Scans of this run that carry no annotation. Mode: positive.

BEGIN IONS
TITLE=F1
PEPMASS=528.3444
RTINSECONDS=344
107.085 200
109.100 240
119.085 230
121.100 235
133.101 302
135.116 427
136.040 304
147.116 449
149.132 272
154.049 359
159.115 233
161.131 397
163.148 204
177.127 272
187.149 275
189.164 206
199.149 330
201.163 425
203.142 194
211.148 456
213.162 212
215.178 663
217.159 200
218.082 481
225.162 325
229.158 485
229.194 281
236.091 988
243.175 286
262.110 257
295.245 197
321.256 472
339.268 973
340.272 227
492.312 999
493.315 396
END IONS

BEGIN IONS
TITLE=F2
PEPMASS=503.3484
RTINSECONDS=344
119.084 121
121.063 79
121.099 79
133.101 84
137.060 115
145.102 86
147.116 93
149.091 90
149.131 96
159.113 83
161.096 93
161.134 157
163.113 119
163.146 174
171.115 110
173.131 238
175.147 271
177.165 154
187.146 91
189.128 337
189.162 351
191.142 117
191.178 127
203.144 94
203.178 999
204.183 259
205.186 87
207.137 136
235.127 138
243.174 89
393.312 206
411.319 128
412.339 82
439.317 181
457.339 95
501.358 256
END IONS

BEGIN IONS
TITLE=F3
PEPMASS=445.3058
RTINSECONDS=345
109.064 193
121.064 167
125.095 109
145.100 147
161.096 110
163.111 119
165.127 239
171.116 93
173.095 285
173.133 96
175.110 118
181.122 220
183.117 154
183.137 146
185.132 176
191.142 93
193.121 95
197.132 119
203.141 102
209.133 105
213.127 94
215.143 123
227.142 288
245.153 187
265.159 269
283.169 231
295.204 119
301.179 255
311.201 184
313.216 149
331.226 305
391.264 213
409.273 544
410.276 148
427.284 999
428.287 258
END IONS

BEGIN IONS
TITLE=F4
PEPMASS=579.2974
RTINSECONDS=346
93.070 20
107.085 43
109.026 34
109.101 70
121.100 83
123.114 37
127.038 24
131.084 51
133.100 49
135.116 85
137.131 36
145.101 63
147.116 49
149.132 97
159.115 74
161.131 62
163.147 84
173.132 99
175.146 29
177.163 56
187.148 69
191.001 43
201.163 31
205.156 21
243.210 248
244.214 60
261.221 999
262.225 187
303.231 22
335.258 134
336.261 28
353.268 217
354.272 37
END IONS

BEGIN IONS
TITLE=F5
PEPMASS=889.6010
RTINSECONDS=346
183.138 28
227.145 25
295.207 43
313.215 61
331.227 291
332.230 62
409.271 67
410.272 29
427.285 190
428.286 55
445.294 999
446.296 271
447.302 38
END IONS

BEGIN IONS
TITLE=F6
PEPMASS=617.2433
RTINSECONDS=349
123.115 155
193.076 163
246.965 190
247.934 148
264.973 430
282.976 457
283.019 999
284.048 150
291.959 169
300.992 529
317.180 307
335.184 150
337.276 398
338.277 148
351.959 146
353.963 161
357.012 188
375.021 222
393.966 290
455.980 301
475.992 392
477.991 463
540.003 626
558.017 161
579.243 186
599.237 161
END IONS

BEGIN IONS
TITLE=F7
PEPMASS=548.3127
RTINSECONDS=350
119.003 59
131.084 80
165.116 60
192.106 76
199.150 85
327.232 84
346.133 72
351.124 61
355.262 64
362.157 87
363.079 77
363.160 86
413.265 128
420.174 62
431.224 64
433.229 86
435.328 69
442.031 61
492.333 62
512.284 290
513.281 133
528.337 70
530.199 63
530.287 999
531.290 489
532.301 68
END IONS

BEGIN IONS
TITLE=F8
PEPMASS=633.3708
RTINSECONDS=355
85.026 286
93.069 138
95.084 183
105.071 224
117.067 214
119.084 364
122.023 133
129.071 113
130.085 571
131.086 250
133.096 206
135.115 181
143.081 173
144.102 999
145.099 238
146.026 124
147.119 155
148.098 248
153.043 207
157.096 138
164.034 202
171.114 130
173.129 153
183.068 249
185.134 129
203.105 138
235.098 211
261.115 127
274.110 393
280.256 112
411.256 218
456.312 179
457.317 163
472.350 118
504.324 175
577.363 116
END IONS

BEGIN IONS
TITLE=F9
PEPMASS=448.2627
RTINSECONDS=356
86.007 74
91.054 199
95.085 144
105.069 230
116.069 132
117.068 108
119.083 150
121.100 102
123.116 74
129.070 186
131.016 116
131.084 157
132.011 999
133.012 76
133.101 158
137.057 93
143.086 108
145.099 104
146.026 75
157.101 61
158.026 95
160.042 86
172.042 77
173.126 97
174.016 77
175.145 80
177.090 107
185.133 114
187.150 65
189.090 66
191.103 103
192.032 125
342.226 102
388.227 293
389.235 101
402.247 239
END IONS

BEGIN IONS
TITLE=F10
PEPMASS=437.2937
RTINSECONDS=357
93.071 90
97.030 79
101.060 94
105.070 120
109.100 93
113.981 71
121.104 84
144.103 71
147.113 135
149.133 98
151.151 70
160.104 90
163.145 91
173.125 75
211.151 105
213.163 81
215.179 164
276.213 73
295.147 113
296.150 77
299.261 186
321.167 62
333.238 114
336.282 86
357.235 103
359.247 82
375.247 261
376.255 135
377.258 91
435.271 999
END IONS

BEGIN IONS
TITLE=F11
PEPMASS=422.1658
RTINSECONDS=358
201.080 26
241.100 20
242.108 75
243.117 26
256.124 113
257.127 45
270.139 999
271.144 193
282.141 33
284.155 273
285.161 41
298.174 21
328.146 28
342.159 80
343.169 44
344.176 116
345.178 21
END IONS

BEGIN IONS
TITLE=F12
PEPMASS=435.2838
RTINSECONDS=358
116.008 115
119.084 211
134.101 133
141.070 138
144.004 156
145.104 341
162.020 327
171.118 119
174.096 116
213.168 152
227.173 115
237.221 116
253.211 127
261.152 120
293.137 200
295.146 167
303.022 108
318.281 111
331.218 130
333.243 387
375.251 999
376.257 347
377.269 340
433.249 572
END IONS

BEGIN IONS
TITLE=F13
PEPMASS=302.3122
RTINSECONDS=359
102.092 192
106.085 504
258.277 182
284.298 999
END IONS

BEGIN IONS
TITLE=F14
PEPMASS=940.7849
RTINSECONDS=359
86.097 52
108.084 50
129.102 149
170.049 44
171.111 52
181.105 63
187.109 999
188.109 104
209.094 136
210.097 42
215.138 42
297.247 46
298.141 74
316.151 88
327.206 48
428.248 42
455.238 45
457.292 52
461.160 41
499.286 65
519.318 48
622.029 47
646.337 72
646.372 54
717.407 61
807.447 45
930.372 44
END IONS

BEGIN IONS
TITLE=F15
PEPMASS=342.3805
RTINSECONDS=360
186.220 527
187.226 723
193.050 458
196.093 239
202.217 999
END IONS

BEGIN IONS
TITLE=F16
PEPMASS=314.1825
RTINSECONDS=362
86.095 36
103.053 348
112.070 47
115.057 24
120.082 26
128.061 30
131.048 999
132.052 139
135.043 117
138.092 312
139.092 28
149.059 51
153.110 44
156.081 38
159.998 24
161.059 202
162.067 60
170.095 46
171.107 24
197.056 33
201.092 30
219.130 26
269.244 24
END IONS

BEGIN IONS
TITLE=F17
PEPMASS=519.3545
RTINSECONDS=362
96.072 27
103.036 24
104.108 96
105.114 24
107.084 31
113.998 24
124.999 63
133.100 39
141.065 999
142.069 67
156.012 30
184.006 108
184.035 25
184.072 293
185.075 40
185.126 34
202.015 96
209.132 26
252.268 187
253.267 63
264.268 630
265.274 59
282.281 41
283.283 40
413.233 34
417.309 175
418.309 65
428.196 24
431.256 52
449.256 78
467.269 52
471.285 37
502.303 31
516.370 39
517.300 42
517.356 139
END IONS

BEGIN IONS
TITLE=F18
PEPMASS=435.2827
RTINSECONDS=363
95.083 118
121.097 84
135.116 135
147.044 208
147.114 141
161.134 85
175.150 107
195.133 111
199.145 75
215.178 109
217.190 113
247.167 186
261.182 79
263.196 81
275.198 90
295.149 374
298.259 77
309.128 97
309.169 87
318.273 82
321.169 155
333.238 999
334.242 213
335.170 109
335.259 85
357.236 324
357.277 550
358.247 128
358.282 251
375.252 550
395.232 75
396.231 101
413.232 411
431.248 616
432.255 186
433.252 185
END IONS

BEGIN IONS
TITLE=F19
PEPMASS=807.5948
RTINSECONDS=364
357.278 55
415.281 999
416.286 261
417.287 40
433.291 118
434.296 37
END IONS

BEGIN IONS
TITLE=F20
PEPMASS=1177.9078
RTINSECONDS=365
339.268 62
357.279 999
358.282 248
359.285 29
375.289 151
376.292 37
785.591 85
786.594 40
END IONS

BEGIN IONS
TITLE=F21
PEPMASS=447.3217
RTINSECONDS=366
105.067 124
121.100 107
131.084 154
132.010 226
133.100 299
135.114 127
145.101 240
147.116 118
157.101 153
159.116 215
161.131 140
163.110 105
171.118 139
173.133 474
175.113 137
185.134 224
187.148 460
189.126 129
197.134 149
199.148 148
211.150 116
215.142 170
223.148 125
239.181 155
241.198 152
255.210 128
279.209 232
297.223 499
298.224 131
315.231 999
316.236 139
333.244 251
411.288 684
412.292 241
429.301 711
430.305 206
END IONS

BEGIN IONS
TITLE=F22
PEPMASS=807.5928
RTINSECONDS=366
357.278 37
413.266 166
414.269 39
415.282 999
416.286 242
417.290 37
433.292 109
434.294 32
END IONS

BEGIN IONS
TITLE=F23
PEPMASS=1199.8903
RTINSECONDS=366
413.268 86
414.273 29
415.282 999
416.286 243
417.288 32
433.293 127
434.299 34
807.573 59
808.576 44
END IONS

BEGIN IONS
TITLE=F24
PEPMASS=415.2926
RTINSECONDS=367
95.083 90
109.101 105
119.083 98
123.112 51
133.098 88
135.114 54
147.117 154
149.098 50
160.112 53
161.135 111
163.144 88
167.107 59
175.149 68
187.130 59
188.152 63
189.126 67
191.102 55
201.167 120
207.141 58
215.180 94
221.153 58
229.162 78
243.179 59
243.212 58
261.187 94
275.200 51
293.227 58
319.238 73
320.245 50
337.249 72
355.268 101
357.274 310
358.284 77
397.257 55
397.317 198
413.266 999
END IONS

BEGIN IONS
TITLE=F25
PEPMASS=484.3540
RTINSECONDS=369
110.059 252
119.084 292
121.098 312
133.099 249
135.118 354
136.036 169
147.115 223
149.133 182
173.131 253
177.125 214
185.132 243
187.149 285
189.163 202
192.101 840
193.104 180
199.146 179
201.162 181
206.117 176
211.146 267
213.164 180
215.178 427
225.163 244
227.178 206
229.159 486
229.192 282
231.170 200
232.133 167
243.174 320
243.210 197
257.191 205
297.256 327
321.258 317
339.267 799
340.273 237
448.322 999
449.326 337
END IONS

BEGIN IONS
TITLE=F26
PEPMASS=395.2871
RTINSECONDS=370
114.944 436
131.078 450
135.076 573
144.099 686
157.107 606
179.131 384
201.055 597
215.179 492
228.985 445
265.157 369
281.222 483
323.158 421
337.221 365
355.207 393
373.226 999
391.235 563
393.264 668
END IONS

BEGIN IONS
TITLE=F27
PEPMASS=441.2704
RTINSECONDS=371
98.983 368
109.098 22
121.101 24
123.117 26
137.095 30
155.010 999
162.133 23
163.148 30
165.093 29
173.016 22
268.262 72
299.257 245
300.257 67
373.227 28
END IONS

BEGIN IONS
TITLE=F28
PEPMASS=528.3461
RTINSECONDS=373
107.085 156
121.099 158
133.100 156
135.116 338
136.038 196
145.100 166
147.116 427
149.130 311
154.051 226
159.114 186
161.132 344
163.110 176
163.148 134
175.113 186
175.148 471
177.128 609
185.132 206
187.148 229
189.127 184
201.163 522
213.163 228
215.182 337
218.080 283
229.162 137
229.198 203
236.091 999
237.096 151
262.109 136
297.255 199
316.156 143
321.258 296
330.162 139
339.268 549
340.270 190
492.311 768
493.317 245
END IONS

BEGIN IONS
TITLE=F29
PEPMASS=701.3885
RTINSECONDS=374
79.043 63
98.985 50
111.012 46
121.102 78
123.115 62
129.107 48
180.099 66
350.229 53
359.170 61
365.111 126
366.116 56
388.150 48
391.174 52
393.257 212
396.260 52
421.095 47
421.128 49
459.234 52
539.319 999
540.325 157
644.011 98
END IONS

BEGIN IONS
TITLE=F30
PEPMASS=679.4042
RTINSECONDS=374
95.085 182
97.100 48
105.068 39
109.100 171
123.117 145
133.102 98
135.117 102
137.128 88
138.136 47
145.046 46
147.110 46
149.132 174
151.147 45
155.141 81
161.134 114
163.148 113
165.165 93
175.148 194
176.156 48
179.138 45
179.179 97
181.157 56
189.164 45
193.162 55
217.188 43
245.224 904
246.228 100
263.236 999
264.239 196
337.272 578
338.281 160
355.286 93
371.253 41
406.179 38
499.333 50
622.020 46
END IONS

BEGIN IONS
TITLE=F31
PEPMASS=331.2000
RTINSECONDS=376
161.058 59
165.095 70
169.101 70
173.059 217
174.067 55
179.101 42
183.081 138
185.094 66
187.077 76
187.114 71
191.105 365
192.106 52
197.094 239
198.100 51
200.083 96
201.057 39
203.108 135
205.123 136
211.110 60
215.107 999
216.110 106
217.119 141
225.128 405
229.121 179
230.122 47
242.132 75
243.103 54
243.139 168
244.144 42
245.152 45
261.108 60
267.174 342
285.186 393
286.187 110
287.192 45
313.183 59
END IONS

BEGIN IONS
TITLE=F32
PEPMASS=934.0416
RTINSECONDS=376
127.036 58
129.099 160
181.052 57
181.097 57
187.108 999
188.110 180
209.094 90
214.113 74
228.131 64
242.183 55
270.175 78
271.190 61
290.082 125
298.150 53
301.187 68
359.135 81
387.133 342
388.134 74
419.259 54
472.221 185
473.315 61
474.324 97
499.285 67
500.216 301
501.222 113
541.312 58
585.303 62
613.298 176
614.316 70
667.312 58
683.392 54
720.353 57
755.375 65
756.390 91
825.473 63
826.408 76
END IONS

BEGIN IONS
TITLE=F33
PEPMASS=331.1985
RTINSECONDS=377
149.059 75
157.063 46
163.075 43
165.090 54
169.065 42
169.100 76
173.059 228
175.075 42
183.080 86
185.096 48
187.075 84
191.107 297
197.096 261
197.132 47
198.099 40
199.112 42
200.083 80
201.090 56
203.107 127
205.123 107
211.112 66
215.106 999
216.110 180
217.121 105
225.127 310
226.130 51
229.122 205
242.129 70
243.137 242
244.141 54
245.153 62
267.174 393
268.178 84
285.185 501
286.189 94
313.180 42
END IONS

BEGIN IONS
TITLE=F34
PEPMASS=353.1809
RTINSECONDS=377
91.054 55
137.097 71
215.107 69
307.168 999
308.081 60
308.178 156
END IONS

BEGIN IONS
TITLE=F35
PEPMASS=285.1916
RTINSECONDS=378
159.082 57
165.088 60
169.067 59
169.100 153
173.061 302
174.064 54
181.062 69
182.074 49
183.081 112
183.116 51
187.076 107
188.079 50
191.102 174
195.081 65
197.096 337
197.129 86
198.101 91
199.071 61
199.116 50
200.083 350
201.091 138
203.113 51
205.126 49
209.094 57
215.107 999
216.110 164
217.123 67
225.126 248
227.110 112
229.121 179
230.126 62
239.142 53
239.177 51
242.132 92
243.139 119
267.172 103
END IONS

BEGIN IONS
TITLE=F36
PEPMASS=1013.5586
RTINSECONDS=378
307.167 23
353.171 999
354.175 201
355.178 27
371.183 125
372.187 21
683.352 26
END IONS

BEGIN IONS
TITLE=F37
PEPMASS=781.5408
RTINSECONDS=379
184.077 21
191.103 21
196.064 24
203.102 27
215.101 37
243.138 34
245.153 35
263.129 25
267.171 118
268.178 22
285.184 989
286.187 182
289.145 67
299.277 27
303.194 113
304.196 28
313.173 36
331.191 999
332.192 273
333.196 27
353.178 42
393.264 37
397.311 48
415.323 20
449.288 65
451.173 57
451.267 53
452.277 37
454.333 34
455.308 37
505.241 25
END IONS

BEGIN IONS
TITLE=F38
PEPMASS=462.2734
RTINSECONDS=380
105.067 66
123.079 59
123.114 70
133.067 54
137.132 59
151.078 182
161.095 71
164.106 59
165.090 52
177.095 86
177.166 85
189.125 115
191.107 52
191.176 93
195.001 276
207.212 64
213.030 49
299.258 760
300.254 50
321.277 71
330.282 55
331.139 57
334.157 61
340.246 57
401.207 288
419.215 999
420.214 218
427.342 70
428.321 52
445.359 77
446.278 50
459.350 122
460.342 57
462.280 62
END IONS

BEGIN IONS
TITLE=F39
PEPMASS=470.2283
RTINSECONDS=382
109.101 64
153.042 73
161.059 54
163.037 220
173.096 85
175.075 335
176.079 58
177.091 55
178.044 53
187.074 114
187.115 53
189.053 78
189.091 239
193.048 56
196.061 244
197.095 90
201.052 126
201.092 248
202.092 59
203.073 57
203.109 120
205.049 186
215.072 83
215.104 62
217.086 100
219.068 59
229.084 61
229.125 116
229.158 109
231.096 65
235.099 70
239.144 76
247.094 55
249.107 52
257.155 999
258.156 296
END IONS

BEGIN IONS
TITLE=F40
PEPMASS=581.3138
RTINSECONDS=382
95.085 114
107.082 85
109.099 243
121.101 98
123.115 158
133.099 76
135.117 77
137.132 60
146.058 60
147.116 112
149.131 78
151.115 59
151.145 77
155.143 49
161.131 115
163.148 152
165.090 57
165.164 75
167.142 61
174.051 53
175.148 82
177.162 58
188.073 80
189.162 77
191.003 95
192.067 75
193.155 60
205.095 76
245.225 583
246.230 137
263.236 999
264.239 179
337.273 377
338.279 62
339.272 45
355.264 81
END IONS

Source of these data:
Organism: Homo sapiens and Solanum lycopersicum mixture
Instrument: maXis
Serum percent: 0
Extract: 70/30 methanol/water, SPE Oasis HLB
Material: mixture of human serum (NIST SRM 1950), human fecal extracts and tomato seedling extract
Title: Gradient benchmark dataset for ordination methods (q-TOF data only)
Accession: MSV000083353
